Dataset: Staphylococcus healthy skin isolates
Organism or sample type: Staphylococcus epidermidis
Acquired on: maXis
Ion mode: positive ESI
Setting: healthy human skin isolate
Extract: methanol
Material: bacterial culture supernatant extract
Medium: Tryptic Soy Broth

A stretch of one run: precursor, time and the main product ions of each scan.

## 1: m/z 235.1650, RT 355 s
x <- c(117.0695, 179.1116, 229.0262)
intensity <- c(65, 100, 29)

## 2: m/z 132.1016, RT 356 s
x <- c(86.0964, 132.1023)
intensity <- c(27, 100)

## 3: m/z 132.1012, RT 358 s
x <- c(86.0819, 132.1029)
intensity <- c(19, 100)

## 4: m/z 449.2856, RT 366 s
x <- c(139.0751, 171.0649, 173.0692, 204.1771, 218.0751, 262.0250, 297.8519, 325.1875, 333.2357, 336.1337, 337.1289, 343.1079, 446.3259, 449.2917)
intensity <- c(12, 10, 10, 7, 11, 10, 5, 10, 10, 8, 13, 9, 7, 100)

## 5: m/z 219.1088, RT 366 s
x <- c(135.1009, 146.0512, 161.0651, 161.0961, 219.1060)
intensity <- c(15, 5, 22, 100, 17)

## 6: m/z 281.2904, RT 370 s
x <- c(141.2091, 245.1972)
intensity <- c(22, 100)

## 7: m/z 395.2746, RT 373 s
x <- c(211.1324, 237.0891, 252.8800, 269.1227, 366.1453, 395.2707)
intensity <- c(16, 4, 12, 11, 9, 100)

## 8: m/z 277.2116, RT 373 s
x <- c(82.9468, 219.1036, 222.1258, 255.0311, 277.2140)
intensity <- c(9, 4, 6, 6, 100)

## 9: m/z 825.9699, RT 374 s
x <- c(164.9116, 169.0928, 183.1165, 245.1278, 254.8253, 255.9684, 295.1051, 338.8091, 396.9129, 406.8092, 481.2632, 555.8117, 676.9609, 825.9689)
intensity <- c(19, 27, 20, 19, 20, 18, 25, 17, 17, 21, 20, 24, 18, 100)

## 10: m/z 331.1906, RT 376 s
x <- c(210.9285, 273.1847, 274.0832, 275.0943, 275.1323, 287.2073, 307.2151, 314.0749, 329.1748)
intensity <- c(14, 23, 39, 41, 100, 37, 18, 36, 59)

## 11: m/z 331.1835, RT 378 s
x <- c(177.0380, 275.1308, 291.0431, 293.0464, 312.2364, 325.0856, 329.2634, 331.1842)
intensity <- c(9, 17, 12, 9, 12, 13, 13, 100)

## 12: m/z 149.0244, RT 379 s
x <- c(147.2738, 149.0232)
intensity <- c(10, 100)

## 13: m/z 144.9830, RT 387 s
x <- c(84.9610, 99.0413, 121.9647, 125.9645, 131.9605)
intensity <- c(19, 12, 100, 17, 6)

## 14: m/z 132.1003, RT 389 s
x <- c(86.0758, 86.0951, 121.9670, 123.9638, 132.0986)
intensity <- c(7, 35, 9, 8, 100)

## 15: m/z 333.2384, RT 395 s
x <- c(153.1013, 181.1599, 191.0799, 236.0956, 240.2518, 241.2688, 276.2215, 310.0796, 331.2088, 333.2392)
intensity <- c(2, 9, 3, 5, 9, 11, 3, 6, 9, 100)

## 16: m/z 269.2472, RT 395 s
x <- c(131.0771, 211.0908, 267.1667, 269.2508)
intensity <- c(13, 12, 10, 100)

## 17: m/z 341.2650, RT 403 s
x <- c(96.9210, 246.0725, 266.2573, 301.1402, 302.0507, 325.2811, 341.2669)
intensity <- c(12, 8, 7, 15, 5, 9, 100)

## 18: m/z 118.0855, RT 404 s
x <- c(118.0853, 118.1086, 118.3265)
intensity <- c(100, 20, 10)

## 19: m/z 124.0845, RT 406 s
x <- c(84.0828, 124.0843)
intensity <- c(22, 100)

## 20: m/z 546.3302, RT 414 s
x <- c(263.0511, 264.0586, 319.1079, 375.1716, 376.1736, 431.1748, 431.2453, 487.2208, 487.2959, 487.7435, 488.2580, 488.3036, 488.4385, 489.2934)
intensity <- c(35, 9, 13, 75, 24, 8, 33, 12, 100, 8, 8, 23, 8, 8)

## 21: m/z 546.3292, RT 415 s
x <- c(263.0401, 284.8955, 319.0738, 319.1075, 321.0998, 375.1679, 376.1675, 377.1754, 425.8428, 431.2249, 487.2885, 488.2938, 488.3331, 511.9800)
intensity <- c(30, 13, 23, 38, 13, 58, 18, 16, 12, 37, 100, 48, 14, 14)

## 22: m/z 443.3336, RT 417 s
x <- c(147.0468, 171.1004, 212.1552, 263.1093, 333.3146, 368.9855, 381.3443, 385.2906, 403.0133, 425.1662, 431.7702, 440.2561, 440.9372, 443.3323)
intensity <- c(10, 12, 17, 14, 19, 23, 11, 17, 16, 16, 13, 15, 15, 100)

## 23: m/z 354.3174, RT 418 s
x <- c(76.9948, 93.0382, 104.0562, 151.0743, 184.1306, 201.7909, 264.3197, 271.0529, 313.2991, 331.1891, 331.3013, 336.2827, 352.2564, 354.3126)
intensity <- c(15, 49, 40, 45, 38, 16, 38, 45, 42, 34, 41, 17, 33, 100)

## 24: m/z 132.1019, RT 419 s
x <- c(86.0953, 132.1003)
intensity <- c(47, 100)

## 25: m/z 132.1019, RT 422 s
x <- c(86.0994, 103.9516, 121.9681, 132.0998)
intensity <- c(15, 21, 5, 100)

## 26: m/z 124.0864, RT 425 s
x <- c(123.9638, 124.0582, 124.0861)
intensity <- c(23, 11, 100)

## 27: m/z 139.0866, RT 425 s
x <- c(110.0752, 139.0884)
intensity <- c(16, 100)

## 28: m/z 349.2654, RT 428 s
x <- c(206.1940, 239.2113, 243.1270, 285.1799, 293.0811, 347.2928)
intensity <- c(84, 58, 74, 92, 100, 61)

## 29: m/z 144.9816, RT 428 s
x <- c(84.9612, 121.9663, 123.9550, 126.1224, 131.9598, 144.9848)
intensity <- c(16, 100, 5, 5, 13, 52)

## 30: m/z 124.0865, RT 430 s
x <- c(115.9604, 124.0872)
intensity <- c(17, 100)

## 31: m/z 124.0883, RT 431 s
x <- c(105.9572, 124.0876)
intensity <- c(11, 100)

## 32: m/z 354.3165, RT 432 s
x <- c(131.0933, 163.1505, 181.1564, 183.9916, 230.1345, 238.0225, 258.9719, 267.2539, 313.2421, 313.3046, 314.0203, 331.3120, 332.2858, 350.3125)
intensity <- c(28, 27, 46, 33, 44, 34, 41, 62, 38, 71, 50, 100, 39, 48)

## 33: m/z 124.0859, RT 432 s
x <- c(123.0593, 124.0011, 124.0342, 124.0869)
intensity <- c(14, 14, 8, 100)

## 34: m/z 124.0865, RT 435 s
x <- c(115.9606, 124.0863)
intensity <- c(12, 100)

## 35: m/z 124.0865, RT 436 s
x <- c(123.0900, 123.8806, 123.9550, 124.0661, 124.0879)
intensity <- c(18, 16, 11, 22, 100)

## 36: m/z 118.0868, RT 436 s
x <- c(102.0526, 118.0872)
intensity <- c(16, 100)

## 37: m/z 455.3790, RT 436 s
x <- c(112.0810, 129.0900, 175.1061, 176.0960, 177.1147, 214.1297, 222.9011, 246.9179, 258.9329, 409.2256, 410.9223, 431.0788, 437.3591, 438.3472)
intensity <- c(27, 22, 100, 7, 19, 23, 13, 12, 13, 14, 17, 16, 12, 15)

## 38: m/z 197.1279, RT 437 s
x <- c(80.9459, 197.1278)
intensity <- c(5, 100)

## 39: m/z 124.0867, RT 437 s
x <- c(102.9515, 124.0871)
intensity <- c(30, 100)

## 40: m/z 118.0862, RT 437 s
x <- c(117.7485, 117.8327, 118.0609, 118.0844, 118.1641)
intensity <- c(7, 7, 30, 100, 11)

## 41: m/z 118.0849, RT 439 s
x <- c(117.9578, 118.0874)
intensity <- c(15, 100)

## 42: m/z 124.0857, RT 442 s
x <- c(105.9502, 106.0689, 107.0872, 124.0851)
intensity <- c(9, 14, 19, 100)

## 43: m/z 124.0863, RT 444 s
x <- c(115.9634, 124.0881)
intensity <- c(7, 100)

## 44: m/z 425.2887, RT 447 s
x <- c(87.0449, 94.0629, 211.0838, 244.0658, 297.0166, 302.8158, 367.3036, 421.8804, 423.2182, 425.2847)
intensity <- c(9, 2, 9, 5, 9, 5, 11, 4, 6, 100)

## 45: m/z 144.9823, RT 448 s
x <- c(89.7960, 121.9655, 131.9586, 144.9808)
intensity <- c(3, 68, 23, 100)

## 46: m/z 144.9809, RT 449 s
x <- c(103.9534, 121.9663, 122.9643, 127.0764, 144.9800)
intensity <- c(13, 100, 15, 7, 64)

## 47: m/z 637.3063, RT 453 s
x <- c(192.0817, 196.0764, 295.1105, 295.1744, 337.0262, 367.2883, 393.0840, 515.3025, 525.1710, 581.2486, 582.2247, 582.2528, 634.0977, 637.3074)
intensity <- c(10, 13, 10, 14, 23, 10, 13, 11, 18, 33, 11, 20, 10, 100)

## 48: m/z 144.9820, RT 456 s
x <- c(103.9524, 121.9649, 123.9608, 131.9607, 132.9638, 144.9789)
intensity <- c(29, 90, 12, 9, 12, 100)

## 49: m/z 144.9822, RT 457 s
x <- c(121.9637, 123.9507, 123.9623, 131.9620, 144.9809)
intensity <- c(78, 4, 7, 5, 100)

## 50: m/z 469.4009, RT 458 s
x <- c(112.0735, 115.0910, 129.1048, 175.1082, 227.1615, 227.2076, 262.9077, 311.2942, 368.3561, 408.2664, 451.3666, 452.3372, 467.2621, 469.4045)
intensity <- c(20, 27, 23, 100, 17, 28, 15, 16, 23, 26, 35, 33, 22, 75)

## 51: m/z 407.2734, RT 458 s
x <- c(192.0762, 206.1480, 209.0871, 236.1378, 250.1833, 257.1678, 266.1697, 295.1819, 362.2950, 365.3274, 386.7632, 405.1631, 405.3056, 407.2706)
intensity <- c(11, 5, 9, 10, 13, 7, 7, 4, 10, 8, 7, 5, 6, 100)

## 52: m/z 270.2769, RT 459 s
x <- c(151.1349, 168.1511, 270.2744)
intensity <- c(16, 14, 100)

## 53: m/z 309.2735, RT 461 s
x <- c(168.8607, 270.2513, 270.2831, 307.2075)
intensity <- c(9, 17, 100, 19)

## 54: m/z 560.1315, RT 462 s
x <- c(117.0928, 184.8933, 216.1302, 223.0628, 235.1378, 239.8912, 253.1570, 254.1874, 292.2500, 293.2598, 301.0733, 374.1022, 426.3559, 560.1232)
intensity <- c(20, 18, 33, 23, 38, 25, 20, 17, 18, 22, 30, 32, 23, 100)

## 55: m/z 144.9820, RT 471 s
x <- c(103.9521, 121.9248, 121.9650, 122.9354, 131.9628, 144.9802)
intensity <- c(5, 7, 100, 5, 13, 71)

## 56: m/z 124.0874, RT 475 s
x <- c(123.0760, 123.9645, 124.0322, 124.0848)
intensity <- c(5, 12, 7, 100)

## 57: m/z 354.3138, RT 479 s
x <- c(76.9935, 93.0320, 103.0442, 166.0900, 216.9761, 219.0819, 238.1398, 310.2983, 313.2878, 315.2835, 331.2540, 331.3060, 332.3112, 335.3201)
intensity <- c(37, 37, 32, 37, 35, 28, 35, 23, 72, 27, 26, 100, 26, 31)

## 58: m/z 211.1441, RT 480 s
x <- c(183.1528, 211.1428)
intensity <- c(11, 100)

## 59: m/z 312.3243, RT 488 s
x <- c(211.0988, 254.2491, 269.9227, 270.2757, 271.2863, 295.2069, 310.3002)
intensity <- c(48, 35, 34, 100, 46, 38, 21)

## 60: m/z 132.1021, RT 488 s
x <- c(85.9459, 86.0987, 103.9543, 121.9651, 122.0081, 123.9640, 132.0997)
intensity <- c(7, 38, 7, 64, 3, 9, 100)

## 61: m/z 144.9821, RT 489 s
x <- c(103.9571, 121.9340, 121.9665, 123.9436, 144.9809)
intensity <- c(16, 4, 100, 6, 95)

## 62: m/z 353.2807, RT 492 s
x <- c(95.0145, 175.9315, 222.0487, 237.1217, 295.2299, 313.2983, 331.2975, 332.2998)
intensity <- c(78, 24, 61, 82, 70, 58, 100, 54)

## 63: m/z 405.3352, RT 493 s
x <- c(195.1247, 292.2001, 389.3074, 399.2894, 403.0098, 403.7704)
intensity <- c(98, 100, 36, 77, 55, 45)

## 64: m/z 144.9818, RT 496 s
x <- c(100.0726, 103.9553, 104.9625, 105.9559, 121.9647, 123.9711, 144.9801)
intensity <- c(5, 15, 5, 5, 100, 4, 73)

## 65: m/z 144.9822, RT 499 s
x <- c(121.9668, 122.9627, 131.9610, 144.9810)
intensity <- c(100, 4, 10, 81)

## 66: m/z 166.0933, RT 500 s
x <- c(106.9105, 120.0795, 124.0880, 166.0971)
intensity <- c(5, 17, 26, 100)

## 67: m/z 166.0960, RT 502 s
x <- c(124.0755, 148.0743, 166.0943)
intensity <- c(11, 11, 100)

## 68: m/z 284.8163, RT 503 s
x <- c(103.0756, 131.0784, 136.1143, 153.1566, 158.1471, 162.1383, 164.9247, 247.2088, 265.2447, 283.1475)
intensity <- c(60, 55, 63, 71, 60, 25, 38, 47, 16, 100)

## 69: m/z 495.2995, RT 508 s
x <- c(194.0434, 252.9735, 271.2530, 284.8018, 297.0103, 312.1978, 327.1467, 342.7165, 357.3256, 462.5418, 474.3271, 492.4078, 493.2268, 495.3020)
intensity <- c(6, 5, 6, 7, 3, 5, 6, 5, 4, 2, 6, 3, 6, 100)

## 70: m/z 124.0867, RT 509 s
x <- c(83.0592, 124.0863)
intensity <- c(3, 100)

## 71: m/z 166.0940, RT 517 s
x <- c(124.0941, 125.0769, 148.9930, 166.0960)
intensity <- c(7, 14, 7, 100)

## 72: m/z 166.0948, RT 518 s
x <- c(120.0794, 124.0916, 126.0424, 166.0958)
intensity <- c(18, 13, 11, 100)

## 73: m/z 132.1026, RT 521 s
x <- c(121.9631, 132.1014)
intensity <- c(25, 100)

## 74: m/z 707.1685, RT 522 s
x <- c(223.0689, 225.0503, 269.0036, 301.0589, 306.7605, 350.2612, 355.0695, 356.0689, 357.0609, 373.1040, 374.1064, 431.0793, 447.1097, 707.1703)
intensity <- c(6, 7, 6, 7, 6, 8, 8, 9, 8, 13, 6, 6, 12, 100)

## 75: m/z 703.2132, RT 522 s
x <- c(223.0638, 281.0526, 299.0629, 356.0816, 357.0453, 359.0263, 371.1080, 372.1069, 373.0923, 374.0865, 428.9804, 429.0894, 445.1146, 447.1260)
intensity <- c(32, 26, 64, 21, 19, 43, 100, 29, 36, 22, 20, 25, 53, 23)

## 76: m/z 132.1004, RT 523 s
x <- c(86.0970, 121.9645, 132.0998)
intensity <- c(32, 100, 63)

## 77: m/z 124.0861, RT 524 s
x <- c(123.0958, 123.9648, 124.0381, 124.0855)
intensity <- c(4, 3, 4, 100)

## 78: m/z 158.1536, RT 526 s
x <- c(157.0838, 158.1522)
intensity <- c(21, 100)

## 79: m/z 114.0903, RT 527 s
x <- c(113.0731, 114.0893)
intensity <- c(17, 100)

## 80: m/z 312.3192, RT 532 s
x <- c(124.0356, 177.0869, 220.0723, 270.2781, 271.2819, 277.1244, 293.1692, 312.3201)
intensity <- c(11, 10, 3, 8, 18, 17, 15, 100)

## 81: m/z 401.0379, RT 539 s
x <- c(190.8566, 190.9061, 233.1085, 234.1311, 245.0560, 268.1534, 280.9668, 287.1443, 342.0146, 354.9912, 399.2050, 399.3073)
intensity <- c(30, 100, 19, 16, 18, 9, 30, 29, 19, 15, 9, 25)

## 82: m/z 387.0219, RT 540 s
x <- c(89.0596, 188.8842, 189.9135, 190.9008, 219.0940, 272.1599, 276.7932, 339.3232, 341.1862, 350.8080, 385.1862, 385.2441, 385.2870)
intensity <- c(47, 36, 31, 100, 41, 27, 30, 61, 47, 13, 71, 75, 84)

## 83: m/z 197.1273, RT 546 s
x <- c(85.1997, 169.1082)
intensity <- c(54, 100)

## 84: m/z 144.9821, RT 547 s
x <- c(103.9543, 121.9680, 131.8983, 131.9624, 132.0820, 144.9807)
intensity <- c(14, 100, 11, 25, 4, 90)

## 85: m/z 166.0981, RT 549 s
x <- c(84.0191, 107.9625, 124.0892, 125.0745, 166.0962)
intensity <- c(16, 6, 31, 13, 100)

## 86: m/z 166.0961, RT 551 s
x <- c(148.0816)
intensity <- c(100)

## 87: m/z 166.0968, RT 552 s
x <- c(124.0782, 166.0951)
intensity <- c(16, 100)

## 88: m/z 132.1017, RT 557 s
x <- c(86.0996, 121.9635, 122.9727, 132.1039)
intensity <- c(28, 24, 11, 100)

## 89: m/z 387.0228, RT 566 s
x <- c(149.0378, 171.1148, 190.9017, 191.8930, 219.7713, 220.1245, 277.1876, 307.1969, 341.1856, 384.9928, 385.2480, 385.2814)
intensity <- c(22, 38, 100, 28, 6, 15, 33, 20, 25, 8, 27, 22)

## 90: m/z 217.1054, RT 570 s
x <- c(119.0556, 191.1112, 194.9608, 217.1078)
intensity <- c(14, 20, 5, 100)

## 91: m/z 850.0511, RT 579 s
x <- c(139.0763, 212.1079, 223.0653, 241.8897, 359.9383, 371.0948, 445.1101, 587.5361, 594.1516, 675.9664, 805.5142, 808.0114, 809.5608, 850.0494)
intensity <- c(22, 26, 21, 20, 19, 22, 19, 28, 30, 26, 20, 100, 27, 30)
